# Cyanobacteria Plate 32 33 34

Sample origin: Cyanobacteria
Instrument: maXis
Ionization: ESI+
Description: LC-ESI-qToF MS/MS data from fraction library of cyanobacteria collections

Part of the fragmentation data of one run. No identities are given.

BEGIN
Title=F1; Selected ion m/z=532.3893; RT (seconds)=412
        Mass    Intensity
    172.0936            7
    244.1340            7
    254.1022           16
    265.1761            6
    530.3691           14
    532.3879          100
END

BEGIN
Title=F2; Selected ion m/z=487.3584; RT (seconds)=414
        Mass    Intensity
    121.0646            5
    147.0802            4
    172.1014            2
    209.1172            2
    219.1170            2
    254.0979            4
    271.1525            6
    277.2140            3
    323.2183            2
    357.1898            4
    379.1690            3
    383.2772            3
    384.2925            3
    487.3605          100
END

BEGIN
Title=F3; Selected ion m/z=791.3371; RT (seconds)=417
        Mass    Intensity
    105.0721            6
    234.1085           16
    347.1929            9
    352.0482            9
    354.0486            8
    391.1031            8
    579.1976            5
    581.1891            5
    676.2576           30
    677.2559           20
    678.2523           38
    679.2640           16
    680.2565            7
    689.3088            9
    789.3344           69
    791.3399          100
END

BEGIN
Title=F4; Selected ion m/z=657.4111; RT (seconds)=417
        Mass    Intensity
    109.0983           44
    133.0860           92
    149.0945           64
    177.1078           62
    197.1319           43
    209.1191           54
    221.1384           41
    271.2669           31
    321.2376           30
    361.2180           51
    459.2816           66
    641.4817          100
    642.4896           37
    643.4937           55
    655.2644           28
    655.3517           53
END

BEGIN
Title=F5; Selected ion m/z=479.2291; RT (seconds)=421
        Mass    Intensity
    145.0681            2
    175.1466            3
    191.0990            3
    201.1644            2
    465.3708            7
    477.2820            5
    479.2284          100
END

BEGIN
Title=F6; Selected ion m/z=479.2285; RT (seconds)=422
        Mass    Intensity
    133.0968            3
    279.1513            3
    283.1681            7
    465.3738           12
    466.3687            3
    477.2793            3
    479.2272          100
END

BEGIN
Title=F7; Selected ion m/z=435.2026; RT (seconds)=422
        Mass    Intensity
    421.3485            6
    433.3432            4
    435.2026          100
END

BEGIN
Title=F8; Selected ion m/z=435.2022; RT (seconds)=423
        Mass    Intensity
    105.0698            3
    184.1255            3
    233.1207            4
    234.1207            4
    239.1509            4
    421.3500            5
    433.2935            6
    435.2014          100
END

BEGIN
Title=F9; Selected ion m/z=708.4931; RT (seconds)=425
        Mass    Intensity
    149.0983           16
    194.1271           23
    297.2101           16
    376.2334           16
    472.2220           17
    688.4302           19
    704.5716           20
    705.3892           22
    705.4879           27
    706.4832           15
    708.4923          100
END

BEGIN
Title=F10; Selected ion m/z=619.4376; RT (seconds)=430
        Mass    Intensity
    131.0892            4
    247.9339            4
    274.9299            5
    329.9494            5
    333.9436            4
    393.9671            5
    455.9818            8
    475.9993            6
    477.9893            4
    493.9936            4
    540.0015           11
    617.4847            5
    619.4401          100
END

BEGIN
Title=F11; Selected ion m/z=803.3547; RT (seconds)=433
        Mass    Intensity
    151.1128            6
    234.1119           11
    347.1886            8
    355.2814           10
    365.2055            7
    366.0678            6
    377.2704            6
    461.1383            5
    504.2593            8
    676.2621            5
    678.2571            6
    690.2692           23
    691.2732           20
    692.2683           35
    693.2684           26
    703.3080            6
    782.3897            7
    783.3714            7
    803.3516          100
END

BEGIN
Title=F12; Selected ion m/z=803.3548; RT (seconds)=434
        Mass    Intensity
    194.1183           12
    234.1102            9
    297.2223           12
    347.1924            8
    352.0540            9
    365.2634            8
    366.0654            8
    368.0642           10
    399.3007            7
    677.2501            6
    690.2750           20
    691.2692           19
    692.2663           32
    693.2709           12
    783.3701           11
    784.3924            8
    799.4835            6
    803.3568          100
END

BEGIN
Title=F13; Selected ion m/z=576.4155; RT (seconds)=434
        Mass    Intensity
    149.0560            5
    576.4153          100
END

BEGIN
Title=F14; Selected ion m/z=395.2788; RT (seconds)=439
        Mass    Intensity
    117.0711            4
    133.0856            8
    141.0537            9
    143.0849            4
    151.0944            4
    178.1128            5
    183.2073            3
    195.1231          100
    196.1261           11
    197.1284            5
    377.3244            9
    378.3289            8
    395.2772            9
END

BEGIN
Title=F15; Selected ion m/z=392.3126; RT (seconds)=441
        Mass    Intensity
    133.0880            9
    136.0743            6
    141.0583            3
    149.0276            5
    151.0921            3
    195.1238          100
    196.1271           12
    201.1621            3
    262.1761           10
    374.2956            5
    375.3057            5
    377.3265           14
    378.3307            5
    392.3148           10
END

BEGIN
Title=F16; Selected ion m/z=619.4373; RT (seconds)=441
        Mass    Intensity
    267.9309           33
    271.9315           27
    274.9426           26
    287.9545           35
    309.9507           45
    331.9503           30
    393.9770          100
    395.9633           43
    413.9701           28
    415.9647           29
    455.9801           30
    477.9915           53
    617.3810           30
    619.4338           83
END

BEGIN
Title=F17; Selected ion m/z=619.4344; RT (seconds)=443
        Mass    Intensity
    172.0899           26
    204.9740           16
    289.9490           37
    290.0080           24
    307.2379           17
    311.9551           26
    331.9553           15
    351.9544           33
    393.9699           24
    395.9724           23
    413.9734           21
    415.9680           17
    455.9810           32
    476.0004           18
    477.9836           31
    540.0040           22
    558.0109           45
    616.4323           15
    619.4344          100
END

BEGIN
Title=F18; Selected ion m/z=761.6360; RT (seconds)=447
        Mass    Intensity
    192.1348            3
    250.1776            3
    262.1775           57
    263.1802           10
    374.3009            5
    392.3139          100
    393.3172           24
    394.3190            4
END

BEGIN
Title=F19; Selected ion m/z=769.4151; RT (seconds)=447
        Mass    Intensity
    262.1762           55
    263.1837           14
    374.3046            7
    392.3127           66
    393.3159           19
    394.3117            5
    396.2881           21
    397.2898            7
    402.3310            9
    539.2786            4
    765.5334            5
    766.5358            7
    767.5443            5
    767.7502            7
    769.4164          100
END

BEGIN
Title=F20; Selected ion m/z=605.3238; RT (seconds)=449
        Mass    Intensity
    171.0661           10
    187.1455           10
    262.1769           10
    368.1658            5
    374.3108            7
    392.3155            8
    395.1998            8
    413.1910            6
    428.2096           11
    500.2579            6
    603.4108            9
    605.3245          100
END

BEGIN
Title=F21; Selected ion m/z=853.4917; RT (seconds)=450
        Mass    Intensity
    115.0754            1
    262.1750            3
    263.1796            1
    392.3108            1
    481.2436            1
    481.2951            2
    481.3522            1
    482.2931            1
    483.3029            1
    485.3539            1
    493.2781            2
    497.2723            1
    607.3460            1
    611.3424            1
    849.5467            1
    850.5139            1
    851.5872            1
    853.4926          100
END

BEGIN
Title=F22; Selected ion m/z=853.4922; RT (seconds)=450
        Mass    Intensity
    115.0759            2
    129.0911            1
    229.1415            1
    262.1770            2
    273.1773            1
    344.2106            1
    374.3057            1
    383.1971            1
    392.3103            2
    458.3033            1
    481.2607            1
    481.2924            1
    481.3664            1
    483.3375            1
    493.2668            1
    495.2719            1
    497.2661            1
    549.2596            1
    607.3509            1
    608.3417            1
    611.3405            1
    612.3358            1
    721.4049            1
    725.4034            1
    850.5435            1
    851.4130            1
    853.4918          100
END

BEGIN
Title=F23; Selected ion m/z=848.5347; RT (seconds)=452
        Mass    Intensity
    115.0754          100
    129.0913           28
    229.1409           37
    238.1263           17
    262.1787           53
    341.2136           17
    374.3023           29
    392.3138           43
    393.3133           29
    396.2860           27
    408.3130           18
    457.2761           35
    458.2917           33
    479.3021           19
    480.3491           25
    481.2516           24
    481.3592           25
    482.3335           31
    489.3104           32
    831.5131           42
    845.5332           17
END

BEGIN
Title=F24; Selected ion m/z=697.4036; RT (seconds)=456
        Mass    Intensity
    111.0786            8
    115.1146           10
    123.0827            6
    131.0887            7
    137.0975            6
    196.1133            5
    221.1508            4
    225.1804            7
    262.1795            7
    273.1957            5
    374.3000          100
    375.3051           32
    392.3073            7
    395.1676            4
    455.3629            8
    487.3758           10
    488.3833            6
    695.3932           11
    697.4119           17
END

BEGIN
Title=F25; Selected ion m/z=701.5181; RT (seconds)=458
        Mass    Intensity
    115.1178            1
    699.3926            1
    701.5181          100
END

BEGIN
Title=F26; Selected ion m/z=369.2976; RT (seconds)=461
        Mass    Intensity
    172.1189            4
    268.2579            7
    327.2316            8
    367.2384           31
    369.2961          100
END

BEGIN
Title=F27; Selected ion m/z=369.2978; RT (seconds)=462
        Mass    Intensity
    172.1209            9
    327.2401            6
    367.2387          100
    369.2971           85
END

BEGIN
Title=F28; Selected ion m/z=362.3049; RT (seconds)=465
        Mass    Intensity
    149.0967           10
    170.1122            6
    177.0921           24
    217.1204           11
    233.1536           65
    234.1577            8
    306.2420            6
    360.2342            8
    360.6913            6
    362.3054          100
END

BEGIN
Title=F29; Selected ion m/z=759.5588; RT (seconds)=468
        Mass    Intensity
    109.1028            2
    184.0697            2
    185.0750            1
    262.1792            2
    271.2633            1
    299.1946            1
    315.2912            1
    325.2712            1
    326.2801            1
    390.2971            1
    392.3091            1
    427.3930            1
    454.3281            1
    455.3102            1
    455.3442            2
    456.2802            1
    457.2585            1
    483.2702            1
    688.3973            1
    756.4886            1
    757.3458            1
    757.4484            1
    759.5583          100
END

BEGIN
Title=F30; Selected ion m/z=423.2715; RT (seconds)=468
        Mass    Intensity
    141.0529            7
    171.1174            3
    311.1899           10
    403.3018            5
    420.2947            4
    421.2931           10
    421.3920            5
    423.2708          100
END
